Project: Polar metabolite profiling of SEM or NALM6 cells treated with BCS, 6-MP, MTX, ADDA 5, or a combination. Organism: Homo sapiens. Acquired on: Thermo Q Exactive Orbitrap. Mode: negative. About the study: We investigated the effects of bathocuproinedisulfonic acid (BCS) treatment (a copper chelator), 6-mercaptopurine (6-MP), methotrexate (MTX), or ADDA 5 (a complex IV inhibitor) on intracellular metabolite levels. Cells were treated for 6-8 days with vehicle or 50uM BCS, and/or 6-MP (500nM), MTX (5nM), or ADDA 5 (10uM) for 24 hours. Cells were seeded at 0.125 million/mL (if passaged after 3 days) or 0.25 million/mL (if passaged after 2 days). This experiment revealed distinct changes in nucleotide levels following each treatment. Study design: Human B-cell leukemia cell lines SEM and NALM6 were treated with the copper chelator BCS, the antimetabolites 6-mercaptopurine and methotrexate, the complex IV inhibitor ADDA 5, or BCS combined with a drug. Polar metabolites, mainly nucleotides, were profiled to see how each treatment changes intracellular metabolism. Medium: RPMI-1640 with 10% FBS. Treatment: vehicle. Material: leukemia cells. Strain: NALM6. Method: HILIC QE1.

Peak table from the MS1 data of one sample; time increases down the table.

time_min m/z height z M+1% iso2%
0.11 85.004 1.1e6 - - -
0.18 255.233 7.7e5 - - -
0.20 73.017 2.6e6 - - -
0.35 136.040 8.8e5 - - -
0.38 94.981 3.3e6 - - -
0.38 105.019 2.3e6 - - -
0.38 106.996 1.3e6 - - -
0.38 122.025 8.4e5 - - -
0.38 257.982 7.0e5 - - -
0.38 293.176 5.3e5 - - -
0.40 75.009 8.5e5 - - -
0.40 99.009 7.1e5 - - -
0.43 76.988 2.8e6 - - -
0.43 103.004 1.1e6 - - -
0.43 87.009 6.2e5 - - -
0.50 257.982 6.6e5 1 11 21
0.65 85.004 1.8e6 - - -
0.70 76.988 3.7e6 - - -
0.72 213.982 5.0e6 1 7 -
0.72 115.004 1.3e6 - - -
0.75 169.992 3.2e6 - - -
0.75 123.999 1.2e6 1 7 -
0.77 146.966 4.6e5 - - -
0.85 105.019 2.3e6 - - -
0.85 85.004 1.4e6 - - -
0.85 126.020 4.7e5 - - -
0.87 135.030 2.8e6 - - -
0.87 80.965 2.1e6 - - -
0.87 88.004 1.2e6 - - -
0.87 83.025 9.2e5 - - -
0.92 105.019 2.3e6 - - -
1.24 105.019 2.3e6 - - -
1.32 138.020 3.6e6 - - -
1.32 197.003 7.9e5 - - -
1.32 183.013 5.7e5 - - -
1.32 169.008 5.0e5 - - -
1.32 153.031 4.0e5 - - -
1.35 85.005 1.6e6 - - -
1.40 169.992 2.7e6 - - -
1.46 94.981 5.6e6 - - -
1.46 105.019 2.0e6 - - -
1.51 172.958 7.5e5 - - -
1.51 166.054 4.9e5 - - -
1.54 99.020 4.8e5 - - -
1.57 80.965 2.0e6 - - -
1.57 117.019 6.7e5 - - -
1.57 100.986 4.6e5 - - -
1.62 88.988 1.2e6 - - -
1.67 111.020 4.0e5 - - -
1.70 88.004 1.1e6 - - -
1.73 85.004 1.5e6 - - -
1.73 134.047 6.5e5 - - -
1.76 76.988 2.3e6 - - -
1.84 819.520 6.7e5 1 53 -
1.86 788.547 4.1e6 1 44 15
1.86 883.536 2.1e6 1 49 -
1.86 760.515 1.9e6 1 45 -
1.86 747.520 1.9e6 1 51 16
1.86 766.541 1.8e6 1 53 -
1.86 786.531 1.7e6 1 34 -
1.86 861.551 1.5e6 1 42 -
1.86 812.546 1.5e6 1 45 18
1.86 654.304 1.4e6 1 32 6
1.86 834.530 1.4e6 - - -
1.86 835.535 1.4e6 - - -
1.86 484.307 1.4e6 1 26 -
1.86 836.544 1.3e6 1 60 -
1.86 863.566 1.1e6 1 40 -
1.86 810.531 1.1e6 1 43 -
1.86 773.536 8.0e5 1 51 -
1.86 722.515 7.2e5 - - -
1.86 857.520 7.2e5 1 45 -
1.86 764.526 6.6e5 - - -
1.86 200.998 6.4e5 - - -
1.86 833.520 6.3e5 - - -
1.86 859.534 5.2e5 - - -
1.86 534.304 4.6e5 1 28 -
1.86 775.550 3.8e5 - - -
1.92 325.185 4.0e6 1 22 7
1.92 265.148 3.1e6 1 12 -
1.92 410.002 2.9e6 - - -
1.92 311.169 2.5e6 1 12 -
1.92 394.007 2.4e6 - - -
1.92 485.993 2.2e6 1 24 -
1.92 248.080 2.0e6 2 26 -
1.92 438.992 2.0e6 1 12 -
1.92 297.153 1.2e6 1 12 -
1.92 339.201 9.8e5 1 26 -
1.92 282.252 8.5e5 - - -
1.92 284.260 8.3e5 - - -
1.92 416.948 7.1e5 - - -
1.92 198.004 5.7e5 - - -
1.92 312.291 5.7e5 1 27 -
1.92 268.983 5.4e5 - - -
1.92 456.965 5.4e5 - - -
1.92 261.967 4.8e5 - - -
1.92 434.309 4.8e5 - - -
1.92 233.972 4.7e5 - - -
1.92 121.030 4.0e5 - - -
1.92 305.993 4.0e5 - - -
1.92 287.982 3.9e5 - - -
1.94 258.008 4.7e6 - - -
1.94 245.972 3.0e6 - - -
1.94 395.001 5.4e5 - - -
1.94 152.989 4.7e6 - - -
1.94 210.041 2.9e6 - - -
1.94 80.965 2.7e6 - - -
1.94 154.981 1.3e6 - - -
1.94 83.025 1.2e6 - - -
1.94 185.969 1.0e6 - - -
1.94 151.981 1.0e6 - - -
1.94 81.046 6.2e5 - - -
1.94 76.970 5.7e5 - - -
1.94 106.041 5.3e5 - - -
1.94 181.992 4.4e5 - - -
1.94 181.026 3.9e5 - - -
1.94 96.978 3.9e5 - - -
1.97 265.029 5.9e6 1 8 -
1.97 276.988 4.2e6 - - -
1.97 180.013 4.0e6 - - -
1.97 275.980 3.7e6 - - -
1.97 408.981 3.6e6 1 21 26
1.97 281.249 3.6e6 - - -
1.97 391.025 3.5e6 1 16 -
1.97 260.993 3.4e6 1 10 8
1.97 277.181 3.1e6 1 21 -
1.97 820.572 2.7e6 - - -
1.97 224.003 2.4e6 - - -
1.97 447.135 2.4e6 1 20 -
1.97 227.202 2.0e6 - - -
1.97 259.985 2.0e6 - - -
1.97 420.034 1.9e6 - - -
1.97 212.003 1.8e6 - - -
1.97 792.541 1.5e6 - - -
1.97 388.061 1.5e6 - - -
1.97 815.029 1.4e6 - - -
1.97 279.160 1.4e6 1 20 -
1.97 506.979 1.3e6 1 19 -
1.97 341.061 1.2e6 1 29 -
1.97 257.982 1.2e6 - - -
1.97 94.114 1.2e6 - - -
1.97 290.991 1.0e6 - - -
1.97 363.979 9.8e5 - - -
1.97 122.991 9.7e5 - - -
1.97 239.129 9.7e5 - - -
1.97 305.019 9.7e5 - - -
1.97 94.113 9.6e5 - - -
1.97 337.013 9.0e5 - - -
1.97 253.218 9.0e5 - - -
1.97 482.255 8.8e5 2 52 -
1.97 269.249 8.6e5 - - -
1.97 698.008 8.2e5 - - -
1.97 382.998 8.0e5 - - -
1.97 241.218 7.7e5 - - -
1.97 818.557 7.7e5 - - -
1.97 297.244 7.5e5 - - -
1.97 271.228 7.3e5 - - -
1.97 229.977 7.3e5 - - -
1.97 316.011 7.2e5 - - -
1.97 878.974 7.1e5 - - -
1.97 334.002 7.0e5 - - -
1.97 251.096 6.8e5 - - -
1.97 303.233 6.1e5 - - -
1.97 269.213 5.8e5 - - -
1.97 289.024 5.3e5 - - -
1.97 279.234 5.2e5 - - -
1.97 370.006 5.2e5 - - -
1.97 396.961 5.2e5 - - -
1.97 318.998 5.2e5 - - -
1.97 299.260 4.8e5 - - -
1.97 182.028 4.8e5 - - -
1.97 138.002 4.5e5 - - -
1.97 288.016 4.5e5 - - -
1.97 522.954 4.4e5 - - -
1.97 235.171 4.1e5 - - -
1.97 423.229 4.0e5 - - -
1.97 257.990 3.9e5 - - -
1.97 275.014 3.9e5 - - -
1.99 426.988 5.3e5 - - -
2.00 167.989 4.2e5 - - -
2.00 214.985 3.9e5 - - -
2.02 85.004 1.9e6 - - -
2.05 349.009 6.9e6 - - -
2.05 258.008 6.9e6 1 11 5
2.05 294.180 4.2e6 1 10 -
2.05 171.139 3.5e6 - - -
2.05 276.988 3.2e6 - - -
2.05 456.975 2.7e6 1 23 44
2.05 275.980 2.6e6 - - -
2.05 277.181 2.5e6 - - -
2.05 485.993 2.3e6 - - -
2.05 260.993 2.2e6 - - -
2.05 349.978 2.2e6 - - -
2.05 199.170 1.9e6 - - -
2.05 393.023 1.8e6 - - -
2.05 347.054 1.8e6 - - -
2.05 245.972 1.8e6 - - -
2.05 334.032 1.7e6 - - -
2.05 255.114 1.6e6 1 13 -
2.05 227.202 1.5e6 - - -
